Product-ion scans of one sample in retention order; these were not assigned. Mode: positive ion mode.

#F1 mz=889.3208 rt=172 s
<pre>
- 187.0697|21
- 246.1553|43
- 302.0977|22
- 417.1251|42
- 552.1927|25
- 561.2993|19
- 695.2144|19
- 824.2580|26
- 849.3394|69
- 849.8437|63
- 850.3463|28
- 874.4261|100
- 875.4284|42
- 876.4279|18
</pre>

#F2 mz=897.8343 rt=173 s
<pre>
- 187.0698|20
- 246.1556|65
- 302.0974|20
- 417.1260|25
- 561.2957|17
- 824.2623|19
- 849.3417|88
- 849.8412|60
- 850.3439|30
- 860.3326|100
- 860.8370|58
- 861.3357|25
- 874.4269|85
- 875.4330|33
</pre>

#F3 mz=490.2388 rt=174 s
<pre>
- 110.0722|26
- 157.1326|100
- 167.0808|28
- 185.1290|22
- 203.1013|42
- 230.0755|18
- 231.0978|33
- 246.1306|19
- 260.1068|19
- 261.0878|19
- 271.1229|34
- 400.1619|25
- 417.1885|33
- 434.2161|19
</pre>

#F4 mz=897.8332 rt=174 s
<pre>
- 187.0700|21
- 246.1545|57
- 346.0848|18
- 417.1218|34
- 695.2117|19
- 824.2516|28
- 849.3492|50
- 849.8400|56
- 850.3441|25
- 860.3340|100
- 860.8340|48
- 861.3332|25
- 874.4306|73
- 875.4318|36
</pre>

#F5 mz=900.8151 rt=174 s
<pre>
- 246.1557|60
- 251.0962|13
- 361.1920|12
- 417.1225|28
- 561.3004|22
- 825.2530|14
- 849.3323|41
- 849.8494|41
- 850.3393|14
- 860.3307|100
- 860.8360|77
- 861.3359|39
- 874.4287|61
- 875.4321|28
</pre>

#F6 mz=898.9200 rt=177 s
<pre>
- 129.1010|5
- 175.1198|5
- 217.0817|12
- 244.1273|5
- 300.1170|4
- 318.1295|6
- 346.1233|5
- 445.2525|6
- 562.1984|7
- 618.3221|4
- 661.3257|8
- 774.4103|5
- 790.8796|7
- 898.9192|100
</pre>

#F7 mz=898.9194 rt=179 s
<pre>
- 129.1026|5
- 217.0807|12
- 231.0957|4
- 244.1282|6
- 318.1283|7
- 346.1242|3
- 445.2474|8
- 562.2004|6
- 618.3222|4
- 618.8238|4
- 661.3289|8
- 774.3998|4
- 790.8866|4
- 898.9156|100
</pre>

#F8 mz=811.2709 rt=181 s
<pre>
- 187.0725|44
- 201.1237|30
- 205.0813|92
- 302.0954|37
- 346.0863|31
- 394.1273|28
- 401.1678|30
- 417.1280|51
- 496.2368|28
- 552.1914|30
- 580.1873|28
- 629.2748|53
- 718.3225|100
- 719.3214|49
</pre>

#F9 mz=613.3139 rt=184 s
<pre>
- 147.1119|31
- 159.0919|37
- 169.1315|29
- 196.1422|67
- 197.1270|100
- 214.1528|92
- 227.1016|49
- 241.0811|44
- 324.1532|55
- 333.1923|77
- 352.1946|31
- 353.1815|32
- 481.2417|34
- 559.2911|35
</pre>

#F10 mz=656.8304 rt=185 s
<pre>
- 105.0658|16
- 159.0907|9
- 181.0587|16
- 199.0694|13
- 216.0970|100
- 217.1000|8
- 242.1497|12
- 258.1076|9
- 324.1556|23
- 329.1803|12
- 333.1903|23
- 482.2346|8
- 559.2877|19
- 560.2858|8
</pre>

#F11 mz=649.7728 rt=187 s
<pre>
- 136.0748|100
- 141.0674|33
- 175.1183|100
- 187.0715|77
- 203.0681|38
- 217.0801|37
- 231.0589|49
- 251.1022|76
- 346.0887|34
- 417.1277|32
- 564.6234|76
- 564.9560|47
- 645.9787|56
- 646.3167|48
</pre>

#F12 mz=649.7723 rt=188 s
<pre>
- 136.0757|76
- 141.0641|35
- 159.0765|41
- 175.1185|100
- 187.0716|38
- 203.0675|34
- 231.0609|45
- 251.1001|63
- 279.0934|31
- 564.6239|84
- 564.9548|61
- 607.6353|30
- 645.9801|38
- 646.3155|34
</pre>

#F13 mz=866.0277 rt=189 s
<pre>
- 175.1178|66
- 279.0953|12
- 346.0786|9
- 417.1345|9
- 523.2893|11
- 532.2929|13
- 607.6384|11
- 833.0261|12
- 837.4391|9
- 839.0434|77
- 839.3774|100
- 839.7098|61
- 840.0532|41
- 840.3682|11
</pre>

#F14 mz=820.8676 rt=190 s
<pre>
- 118.0849|25
- 129.1018|29
- 171.0752|25
- 175.1053|100
- 189.0859|47
- 217.0809|82
- 232.1288|25
- 271.1383|30
- 274.1015|30
- 289.1486|68
- 418.1920|32
- 505.2230|50
- 811.8652|22
- 820.8680|33
</pre>

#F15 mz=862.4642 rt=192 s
<pre>
- 201.1216|7
- 229.1163|15
- 242.1122|6
- 294.1768|7
- 361.1866|7
- 381.2116|7
- 389.1797|6
- 517.2814|6
- 535.2858|95
- 536.2878|29
- 537.2897|8
- 839.0396|10
- 839.7025|6
- 862.4645|100
</pre>

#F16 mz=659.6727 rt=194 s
<pre>
- 213.0810|30
- 231.0935|100
- 259.0920|41
- 360.2082|55
- 360.7116|27
- 408.7326|43
- 409.2402|30
- 509.2396|27
- 573.6506|86
- 573.9753|56
- 574.3228|40
- 594.3763|31
- 596.2803|49
- 622.3647|29
</pre>

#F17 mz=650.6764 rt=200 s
<pre>
- 129.1016|18
- 136.0752|62
- 165.0544|31
- 182.0800|100
- 239.1010|47
- 259.0996|22
- 401.8885|18
- 408.7444|20
- 440.1790|31
- 516.2404|17
- 551.7339|17
- 553.3005|93
- 553.8055|47
- 554.3000|18
</pre>

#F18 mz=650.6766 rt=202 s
<pre>
- 136.0752|100
- 157.1295|21
- 159.0749|19
- 165.0506|19
- 182.0799|99
- 193.0956|22
- 195.1110|23
- 239.1029|70
- 240.1052|20
- 360.7101|21
- 440.1802|24
- 553.3058|95
- 553.8018|69
- 602.3378|23
</pre>

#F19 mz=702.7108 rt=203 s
<pre>
- 84.0830|20
- 129.1025|33
- 213.1249|23
- 241.1153|13
- 258.1432|12
- 321.1518|19
- 352.1496|13
- 369.1706|19
- 387.1853|15
- 452.2418|17
- 454.2776|12
- 596.2695|20
- 644.0029|28
- 702.7053|100
</pre>

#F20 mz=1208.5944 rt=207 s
<pre>
- 258.1111|5
- 324.1566|15
- 333.1885|6
- 353.1828|8
- 482.2358|8
- 510.2189|6
- 529.2592|4
- 553.2761|6
- 638.3193|5
- 639.3506|3
- 656.3425|39
- 657.3425|19
- 1064.0454|3
- 1208.5944|100
</pre>

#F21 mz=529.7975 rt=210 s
<pre>
- 129.1025|37
- 136.0751|49
- 145.0611|26
- 175.1187|38
- 185.0928|24
- 193.0962|30
- 201.1216|43
- 213.0854|100
- 214.0883|25
- 242.1136|39
- 312.1550|21
- 326.1713|41
- 387.1861|23
- 509.2456|26
</pre>

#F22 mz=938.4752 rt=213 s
<pre>
- 175.1208|8
- 200.1395|5
- 228.1335|8
- 249.1729|3
- 293.1151|3
- 359.1668|3
- 402.1656|3
- 488.2160|11
- 589.6429|3
- 701.0238|3
- 703.7601|3
- 921.4649|5
- 922.4681|5
- 938.4742|100
</pre>

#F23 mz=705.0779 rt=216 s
<pre>
- 110.0713|32
- 147.1151|18
- 215.1399|17
- 216.1021|27
- 227.1037|16
- 239.1129|69
- 381.1879|20
- 409.1806|26
- 508.2529|25
- 625.2299|24
- 643.2339|100
- 644.2411|27
- 688.3252|28
- 688.8322|27
</pre>

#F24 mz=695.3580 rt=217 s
<pre>
- 169.1333|24
- 185.0903|20
- 197.1267|21
- 207.0792|37
- 213.0834|37
- 214.0847|13
- 235.0701|21
- 294.1793|19
- 326.1652|20
- 326.2350|15
- 480.2575|13
- 535.2886|100
- 536.2944|33
- 634.3599|15
</pre>

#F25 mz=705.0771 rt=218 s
<pre>
- 110.0708|34
- 195.0866|27
- 199.1069|27
- 200.1386|60
- 216.0956|37
- 225.0977|30
- 228.1300|23
- 239.1128|94
- 321.1797|23
- 508.2501|27
- 625.2216|24
- 643.2321|100
- 644.2373|37
- 688.8245|33
</pre>

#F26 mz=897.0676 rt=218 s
<pre>
- 175.0711|19
- 193.0813|42
- 227.1036|20
- 239.1109|37
- 244.0896|26
- 331.1242|18
- 367.1439|18
- 407.1913|100
- 408.1938|22
- 476.7254|29
- 508.2487|24
- 644.2285|17
- 756.3142|37
- 869.4139|20
</pre>

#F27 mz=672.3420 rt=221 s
<pre>
- 105.0660|22
- 129.1006|11
- 159.0921|12
- 181.0598|24
- 216.0969|100
- 217.1004|21
- 227.1000|16
- 242.1483|18
- 306.1592|14
- 324.1580|16
- 329.1782|10
- 371.1878|10
- 630.8256|18
- 631.3234|14
</pre>

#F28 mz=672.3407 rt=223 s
<pre>
- 105.0652|21
- 129.1018|13
- 159.0897|16
- 175.1174|15
- 181.0602|17
- 199.0700|17
- 216.0966|100
- 227.1032|21
- 242.1488|21
- 306.1590|23
- 324.1562|20
- 329.1794|13
- 536.2491|13
- 630.8234|14
</pre>

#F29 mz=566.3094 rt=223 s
<pre>
- 136.0769|90
- 185.0897|49
- 202.0807|100
- 253.1615|55
- 259.0978|44
- 421.2387|72
- 438.9345|58
- 453.9272|67
- 492.2176|43
- 509.2408|79
- 515.2950|53
- 539.8125|51
- 544.2931|51
- 547.8177|51
</pre>

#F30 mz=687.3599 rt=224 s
<pre>
- 169.1322|50
- 185.0919|13
- 191.0831|16
- 197.1270|24
- 213.0858|34
- 298.1204|28
- 326.1693|42
- 387.2038|12
- 425.2368|13
- 480.2624|35
- 480.7672|16
- 535.2870|100
- 536.2900|35
- 578.3278|14
</pre>

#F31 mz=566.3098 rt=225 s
<pre>
- 112.0884|77
- 136.0756|66
- 158.0923|58
- 175.1201|72
- 193.0970|83
- 268.1779|100
- 421.2380|75
- 452.2220|67
- 453.9212|85
- 509.2408|76
- 515.2898|74
- 534.3184|54
- 543.2940|53
- 547.3230|47
</pre>

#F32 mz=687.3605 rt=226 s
<pre>
- 169.1328|54
- 185.0911|16
- 191.0835|13
- 197.1281|19
- 213.0864|37
- 219.0781|12
- 242.1121|13
- 298.1212|26
- 316.1314|13
- 326.1710|38
- 480.2622|24
- 480.7639|16
- 535.2869|100
- 536.2906|25
</pre>

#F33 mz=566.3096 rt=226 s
<pre>
- 136.0732|52
- 157.1070|70
- 158.0877|64
- 172.0682|52
- 193.0978|63
- 195.1103|48
- 258.1474|72
- 320.6704|85
- 321.1587|49
- 369.2022|48
- 438.9326|52
- 453.9306|69
- 509.2497|100
- 543.2927|85
</pre>

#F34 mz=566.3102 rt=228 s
<pre>
- 136.0759|100
- 158.0935|36
- 175.1180|58
- 183.1463|57
- 193.0975|41
- 259.1026|40
- 268.1766|33
- 306.6763|36
- 321.1500|53
- 421.2358|38
- 453.9234|42
- 509.2462|63
- 515.2911|66
- 543.2984|77
</pre>

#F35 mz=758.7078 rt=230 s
<pre>
- 159.0929|11
- 169.0972|8
- 181.0586|11
- 199.0723|8
- 216.0969|100
- 217.1005|14
- 242.1477|15
- 324.1547|16
- 329.1426|10
- 329.1802|27
- 353.1865|8
- 371.1885|13
- 565.2631|9
- 638.3281|16
</pre>

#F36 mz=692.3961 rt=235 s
<pre>
- 88.0738|7
- 112.0889|8
- 158.0930|8
- 158.1138|8
- 175.1148|7
- 228.1026|7
- 337.1156|10
- 507.1091|11
- 525.2557|8
- 683.8936|7
- 684.3769|8
- 685.3559|7
- 686.4097|9
- 692.3906|100
</pre>

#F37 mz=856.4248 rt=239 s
<pre>
- 112.0888|4
- 175.0728|2
- 175.1172|6
- 202.0816|3
- 299.0922|2
- 386.1291|3
- 404.1417|3
- 434.2319|3
- 451.2629|3
- 580.3108|2
- 798.9122|4
- 799.4152|4
- 799.9115|3
- 856.4219|100
</pre>

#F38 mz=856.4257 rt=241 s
<pre>
- 136.0792|3
- 175.1193|8
- 195.0768|2
- 237.1049|2
- 386.1302|5
- 451.2708|6
- 471.2267|2
- 501.2513|2
- 704.3045|2
- 711.8665|2
- 798.9111|7
- 800.4126|4
- 847.4024|3
- 856.4270|100
</pre>

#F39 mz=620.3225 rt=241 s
<pre>
- 289.9422|5
- 331.9532|10
- 351.9610|9
- 353.9561|6
- 393.9721|19
- 413.9773|13
- 415.9714|16
- 455.9881|22
- 457.9812|8
- 475.9927|21
- 477.9895|43
- 540.0057|100
- 541.0078|7
- 558.0161|30
</pre>

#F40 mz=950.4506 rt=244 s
<pre>
- 175.0696|24
- 185.0934|42
- 258.1068|51
- 333.1924|55
- 341.1482|26
- 359.1580|52
- 434.2370|76
- 435.2426|28
- 505.2794|62
- 531.2057|51
- 691.3561|100
- 692.3588|44
- 804.4376|54
- 950.4485|96
</pre>

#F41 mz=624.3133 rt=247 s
<pre>
- 393.9675|3
- 455.9862|3
- 475.9890|4
- 477.9865|6
- 540.0027|15
- 558.0131|5
- 622.0257|100
</pre>

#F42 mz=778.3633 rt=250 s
<pre>
- 136.0726|100
- 203.0618|22
- 217.1341|13
- 233.0963|10
- 247.1071|15
- 265.1158|13
- 293.1089|9
- 295.1605|47
- 296.1601|13
- 386.1209|14
- 404.1353|14
- 444.7032|13
- 487.2468|10
- 631.2823|17
</pre>

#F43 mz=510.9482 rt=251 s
<pre>
- 159.0882|40
- 175.1209|17
- 225.1651|19
- 269.0843|20
- 286.1115|18
- 287.1433|100
- 288.1982|18
- 304.1696|23
- 337.1436|22
- 353.2389|15
- 389.2665|18
- 400.2215|23
- 401.2793|21
- 502.3468|23
</pre>

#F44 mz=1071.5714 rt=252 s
<pre>
- 159.0894|22
- 286.1077|11
- 430.1705|11
- 530.2859|12
- 542.2868|13
- 659.3290|12
- 810.3662|15
- 827.3959|17
- 845.4146|21
- 923.4610|15
- 940.4750|26
- 941.4810|15
- 1054.5510|12
- 1071.5703|100
</pre>

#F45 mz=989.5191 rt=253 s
<pre>
- 159.1170|58
- 169.1009|68
- 185.0903|73
- 215.0992|87
- 228.0935|80
- 283.1359|100
- 430.1766|68
- 544.1333|62
- 644.0018|82
- 830.3991|63
- 833.7223|68
- 858.3373|68
- 925.6210|60
- 934.8448|68
</pre>

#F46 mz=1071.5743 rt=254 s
<pre>
- 130.0665|16
- 159.0926|25
- 287.1025|16
- 399.1923|19
- 530.2883|27
- 601.2331|15
- 714.3103|16
- 782.3672|15
- 827.3937|22
- 923.4563|20
- 924.4815|21
- 940.4741|35
- 1054.5564|34
- 1071.5724|100
</pre>

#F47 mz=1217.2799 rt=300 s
<pre>
- 217.1167|100
- 373.2208|17
- 460.2502|25
- 547.2840|40
- 676.3282|26
- 677.3223|16
- 763.3578|31
- 864.4036|52
- 865.4064|22
- 977.4878|20
- 978.4828|14
- 1140.5464|35
- 1141.5640|19
- 1211.5884|27
</pre>

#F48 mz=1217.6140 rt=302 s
<pre>
- 136.0758|16
- 217.1166|100
- 218.1172|22
- 547.2816|31
- 676.3249|20
- 710.3480|17
- 763.3521|31
- 764.3624|21
- 864.4042|41
- 865.4162|16
- 977.4799|19
- 1140.5470|23
- 1141.5663|17
- 1211.5862|21
</pre>

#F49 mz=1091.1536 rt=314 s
<pre>
- 120.0808|90
- 213.0850|25
- 258.1434|100
- 270.1077|24
- 355.1227|23
- 385.1359|25
- 426.2311|34
- 549.1934|32
- 554.3276|25
- 567.2048|99
- 568.2073|22
- 812.4136|50
- 813.4139|25
- 1039.5363|25
</pre>

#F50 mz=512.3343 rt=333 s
<pre>
- 117.0622|3
- 189.1590|3
- 196.9504|3
- 219.0773|4
- 257.2419|4
- 279.0968|3
- 339.0201|3
- 357.1998|4
- 359.2549|4
- 380.8983|4
- 484.3482|4
- 494.3304|4
- 495.3172|4
- 512.3358|100
</pre>

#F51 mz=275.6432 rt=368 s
<pre>
- 104.1086|41
- 124.9996|44
- 136.9303|22
- 162.9473|25
- 180.9548|23
- 184.0729|100
- 188.9226|27
- 190.9619|73
- 198.9670|17
- 214.9391|37
- 216.9768|60
- 228.9763|24
- 237.9923|26
- 256.0021|43
</pre>

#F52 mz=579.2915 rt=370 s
<pre>
- 81.0721|15
- 98.9837|14
- 104.1088|19
- 155.0094|100
- 184.0715|81
- 263.2335|37
- 337.2747|50
- 338.2766|22
- 343.1940|13
- 423.1635|14
- 479.1845|56
- 494.3270|20
- 497.1950|69
- 498.2028|23
</pre>

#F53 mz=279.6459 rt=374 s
<pre>
- 98.9851|16
- 104.1077|29
- 124.9992|74
- 136.9315|25
- 162.9456|19
- 167.0212|14
- 172.9533|17
- 180.9555|16
- 184.0727|100
- 190.9624|68
- 192.9550|20
- 198.9646|20
- 216.9759|47
- 240.0968|43
</pre>

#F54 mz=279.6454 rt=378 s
<pre>
- 104.1073|35
- 124.9998|25
- 136.9294|17
- 149.0106|17
- 162.9460|31
- 167.0197|12
- 172.9503|26
- 180.9540|19
- 184.0723|100
- 185.0751|14
- 190.9627|69
- 198.9680|22
- 216.9780|63
- 228.9759|16
</pre>

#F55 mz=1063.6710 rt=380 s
<pre>
- 104.1072|16
- 184.0722|40
- 483.2467|3
- 502.3286|5
- 520.3383|100
- 521.3417|25
- 522.3439|4
- 526.3284|5
- 542.3201|8
- 544.3382|93
- 545.3417|26
- 546.3450|4
- 1063.6689|27
</pre>

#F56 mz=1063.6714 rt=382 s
<pre>
- 104.1073|30
- 184.0723|52
- 483.2472|32
- 484.2496|8
- 502.3287|6
- 520.3383|100
- 521.3416|26
- 526.3294|5
- 542.3209|59
- 543.3248|17
- 544.3380|89
- 545.3420|26
- 1061.6552|5
- 1063.6693|21
</pre>

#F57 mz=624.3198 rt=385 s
<pre>
- 363.2879|4
- 455.9865|4
- 477.9863|5
- 540.0056|15
- 558.0160|4
- 622.0282|100
</pre>

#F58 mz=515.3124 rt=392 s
<pre>
- 104.1076|24
- 146.9815|13
- 184.0723|4
- 216.9789|3
- 240.0990|3
- 313.2721|26
- 459.2470|100
- 460.2504|5
- 478.3284|9
</pre>

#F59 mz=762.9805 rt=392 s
<pre>
- 104.1074|100
- 184.0728|22
- 313.2726|13
- 459.2484|10
- 478.3297|24
- 485.7760|15
- 486.2760|9
- 496.3404|13
- 515.3118|48
- 515.8120|26
- 516.3144|8
- 518.3222|8
- 534.2839|7
- 762.9759|33
</pre>

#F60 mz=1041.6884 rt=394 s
<pre>
- 104.1073|15
- 184.0724|39
- 478.3282|6
- 496.3387|100
- 497.3423|23
- 498.3453|4
- 528.3443|5
- 546.3547|96
- 547.3580|25
- 548.3604|5
- 1041.6865|29
</pre>

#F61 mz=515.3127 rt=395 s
<pre>
- 104.1072|30
- 146.9804|17
- 184.0722|7
- 216.9770|5
- 313.2721|25
- 415.2191|4
- 459.2471|100
- 460.2500|5
- 478.3268|10
</pre>

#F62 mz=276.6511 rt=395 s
<pre>
- 104.1046|21
- 112.9911|19
- 124.9990|26
- 136.9293|29
- 149.0094|30
- 162.9445|18
- 167.0208|29
- 172.9553|25
- 180.9528|21
- 184.0721|100
- 190.9619|64
- 192.9554|23
- 216.9796|68
- 228.9752|28
</pre>

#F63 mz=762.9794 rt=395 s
<pre>
- 104.1074|57
- 184.0730|100
- 313.2747|17
- 459.2453|37
- 478.3294|16
- 485.2586|17
- 485.7711|14
- 496.3431|31
- 515.3152|8
- 515.8130|12
- 518.3272|23
- 519.3280|17
- 545.3389|10
- 703.3461|8
</pre>

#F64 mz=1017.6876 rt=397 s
<pre>
- 104.1068|6
- 184.0722|100
- 185.0765|6
- 478.3287|5
- 496.3388|64
- 497.3424|16
- 518.3204|3
- 522.3537|44
- 523.3600|11
- 544.3345|3
- 1017.6837|16
</pre>

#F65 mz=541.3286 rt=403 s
<pre>
- 104.1073|27
- 146.9807|13
- 184.0721|5
- 339.2876|20
- 475.2132|5
- 485.2630|100
- 486.2658|8
- 504.3443|8
- 541.3278|3
</pre>

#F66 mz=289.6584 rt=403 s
<pre>
- 104.1085|21
- 112.9919|15
- 125.0005|16
- 184.0717|100
- 188.9234|14
- 190.9626|45
- 192.9595|15
- 196.9313|22
- 214.9402|37
- 216.9760|40
- 232.9512|15
- 237.9922|30
- 252.9556|21
- 256.0022|42
</pre>

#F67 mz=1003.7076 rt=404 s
<pre>
- 104.1073|18
- 184.0717|17
- 480.3448|16
- 481.3487|4
- 482.3593|100
- 483.3641|26
- 504.3406|4
- 522.3544|52
- 523.3575|14
- 524.3583|3
- 1003.7086|15
</pre>

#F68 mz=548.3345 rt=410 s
<pre>
- 98.9875|11
- 184.0712|100
- 185.0753|14
- 258.1137|7
- 277.2151|8
- 333.2791|53
- 334.2856|10
- 351.2913|12
- 407.3138|47
- 408.3197|23
- 487.2842|29
- 488.2789|7
- 505.2907|25
- 506.2934|8
</pre>

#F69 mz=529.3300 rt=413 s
<pre>
- 86.0990|5
- 104.1068|40
- 146.9808|20
- 164.9912|4
- 184.0734|5
- 216.9773|4
- 327.2888|24
- 339.2943|3
- 427.2597|4
- 471.2850|100
- 472.2866|22
- 473.2627|76
- 474.2700|4
- 492.3453|5
</pre>

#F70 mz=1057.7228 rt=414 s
<pre>
- 104.1074|39
- 184.0720|39
- 508.3766|95
- 509.3822|29
- 510.3561|54
- 511.2844|7
- 511.3572|13
- 530.3627|20
- 548.3705|100
- 549.3716|40
- 550.3809|6
- 570.3513|11
- 1055.7391|9
- 1057.7159|8
</pre>

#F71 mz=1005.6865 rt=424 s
<pre>
- 184.0725|100
- 185.0743|6
- 524.3695|51
- 525.3754|16
</pre>

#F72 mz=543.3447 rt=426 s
<pre>
- 104.1074|8
- 146.9810|83
- 164.9909|6
- 184.0724|6
- 240.0988|9
- 283.2632|10
- 285.2777|5
- 340.3205|24
- 341.3039|100
- 342.3087|9
- 487.2774|69
- 488.2798|5
- 540.4290|4
</pre>

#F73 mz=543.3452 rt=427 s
<pre>
- 104.1083|17
- 123.1181|4
- 146.9809|27
- 184.0743|6
- 216.9788|4
- 283.2632|13
- 284.2676|6
- 340.3196|27
- 341.3051|37
- 363.2892|3
- 487.2790|100
- 488.2818|9
- 507.3628|4
- 543.3457|4
</pre>

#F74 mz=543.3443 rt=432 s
<pre>
- 104.1069|20
- 146.9808|14
- 341.3043|20
- 487.2787|100
- 488.2820|8
- 506.3597|7
</pre>

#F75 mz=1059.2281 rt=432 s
<pre>
- 104.1073|17
- 184.0727|20
- 487.2784|23
- 488.2816|7
- 506.3590|6
- 524.3705|100
- 525.3734|29
- 526.3773|5
- 546.3525|76
- 547.3549|22
- 548.3608|4
- 1047.7323|17
- 1048.7334|11
- 1049.7367|3
</pre>

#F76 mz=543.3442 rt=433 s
<pre>
- 104.1072|20
- 146.9815|13
- 341.3039|21
- 443.2530|3
- 487.2786|100
- 488.2824|9
- 506.3590|7
</pre>

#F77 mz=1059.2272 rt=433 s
<pre>
- 104.1072|25
- 184.0734|22
- 487.2792|26
- 488.2816|5
- 506.3606|7
- 524.3699|100
- 525.3721|26
- 526.3753|6
- 546.3518|75
- 547.3539|21
- 548.3573|5
- 1047.7350|14
- 1048.7361|7
- 1049.7427|4
</pre>

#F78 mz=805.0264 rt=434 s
<pre>
- 104.1066|60
- 184.0726|100
- 185.0819|7
- 341.3013|9
- 487.2801|72
- 488.2791|16
- 524.3692|12
- 525.3684|7
- 538.3805|6
- 543.3447|13
- 543.8683|6
- 544.3451|8
- 546.3523|79
- 547.3601|21
</pre>

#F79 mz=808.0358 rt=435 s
<pre>
- 104.1067|47
- 184.0717|35
- 341.2970|7
- 487.2789|100
- 488.2829|16
- 489.2820|6
- 506.3566|8
- 525.3749|6
- 543.3609|6
- 543.8356|12
- 546.3508|90
- 547.3602|25
- 805.0280|15
- 805.5319|5
</pre>

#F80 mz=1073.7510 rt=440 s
<pre>
- 104.1074|18
- 184.0735|47
- 506.3848|4
- 513.2987|5
- 524.3699|85
- 525.3728|24
- 532.3768|6
- 533.3798|6
- 546.3523|8
- 550.3864|100
- 551.3882|28
- 572.3651|11
- 573.3801|4
- 1073.7500|21
</pre>

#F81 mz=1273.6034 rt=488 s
<pre>
- 146.0669|4
- 184.0735|10
- 518.3055|5
- 525.1791|6
- 581.2407|48
- 582.2523|16
- 611.3903|4
- 637.3049|100
- 637.3810|4
- 637.4175|4
- 638.3101|29
- 639.3333|7
- 659.2892|21
- 660.2863|7
</pre>

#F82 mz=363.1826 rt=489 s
<pre>
- 140.9858|45
- 142.9786|32
- 143.0004|26
- 156.9813|25
- 166.9973|48
- 170.9969|23
- 174.9896|54
- 181.0147|24
- 185.0054|41
- 189.0047|100
- 191.0015|35
- 203.0187|34
- 345.2057|33
- 361.1844|29
</pre>

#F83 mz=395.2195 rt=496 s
<pre>
- 116.9712|22
- 148.9616|33
- 157.0145|22
- 158.9937|23
- 170.9948|35
- 174.9897|100
- 176.9846|27
- 177.0051|43
- 181.0525|32
- 185.0088|36
- 189.0054|69
- 191.0027|25
- 199.0265|24
- 203.0211|31
</pre>

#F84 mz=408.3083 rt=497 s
<pre>
- 94.0267|13
- 108.0416|8
- 127.0246|4
- 136.0724|11
- 150.0877|15
- 164.1039|26
- 178.1197|32
- 192.1371|14
- 206.1510|20
- 236.1584|4
- 248.1587|10
- 250.1769|100
- 251.1808|17
- 266.1727|29
</pre>

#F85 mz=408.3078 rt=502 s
<pre>
- 94.0267|7
- 136.0731|10
- 150.0897|11
- 164.1061|19
- 178.1205|43
- 179.1272|8
- 192.1353|22
- 206.1144|9
- 206.1498|20
- 207.1546|5
- 248.1616|14
- 250.1774|100
- 251.1781|10
- 266.1702|7
</pre>

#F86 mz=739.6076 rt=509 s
<pre>
- 121.0987|4
- 165.0934|5
- 184.0722|55
- 185.1330|4
- 188.0747|4
- 220.0774|4
- 249.0212|4
- 337.1100|11
- 381.2967|100
- 382.2991|24
- 383.3013|4
- 592.1276|4
- 737.2983|4
- 737.5146|6
</pre>

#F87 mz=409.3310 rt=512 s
<pre>
- 105.0707|39
- 107.0878|42
- 124.9989|41
- 131.0845|64
- 149.0582|62
- 149.0947|61
- 174.9898|90
- 176.9903|48
- 177.0913|100
- 179.1446|43
- 191.1073|86
- 201.1279|53
- 257.2249|44
- 407.3309|45
</pre>

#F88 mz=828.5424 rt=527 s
<pre>
- 146.9800|4
- 184.0726|100
- 185.0767|5
- 501.3524|3
- 557.3792|5
- 627.4595|5
- 645.4674|4
- 681.3774|7
- 740.4445|6
- 769.4669|8
- 770.4654|3
- 828.5353|14
</pre>

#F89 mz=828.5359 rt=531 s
<pre>
- 146.9814|10
- 184.0724|100
- 305.2098|11
- 533.3818|10
- 557.3776|9
- 643.4525|47
- 644.4597|23
- 645.4654|19
- 681.3739|11
- 767.4525|26
- 768.4493|14
- 769.4606|36
- 770.4699|11
- 828.5330|32
</pre>

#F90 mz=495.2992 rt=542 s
<pre>
- 104.1074|4
- 105.0684|2
- 123.1154|2
- 161.1404|2
- 184.0722|13
- 199.0390|2
- 207.8835|2
- 313.2717|3
- 318.9464|2
- 362.1891|2
- 363.2060|2
- 413.2646|2
- 475.3912|2
- 495.2998|100
</pre>

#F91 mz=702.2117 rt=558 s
<pre>
- 184.0724|75
- 223.0636|83
- 224.0626|30
- 225.0406|38
- 281.0513|19
- 285.0075|34
- 299.0605|87
- 355.0690|100
- 356.0701|57
- 357.0691|36
- 359.0278|80
- 360.0257|29
- 371.0992|33
- 373.0807|26
</pre>

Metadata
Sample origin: Mus musculus
Instrument: impact
Sample: method: C18 RP-UHPLC, Bruker Maxis Impact, positive ESI; extract: methanol-water (1:1); health: colorectal cancer; material: caecum tissue
Project: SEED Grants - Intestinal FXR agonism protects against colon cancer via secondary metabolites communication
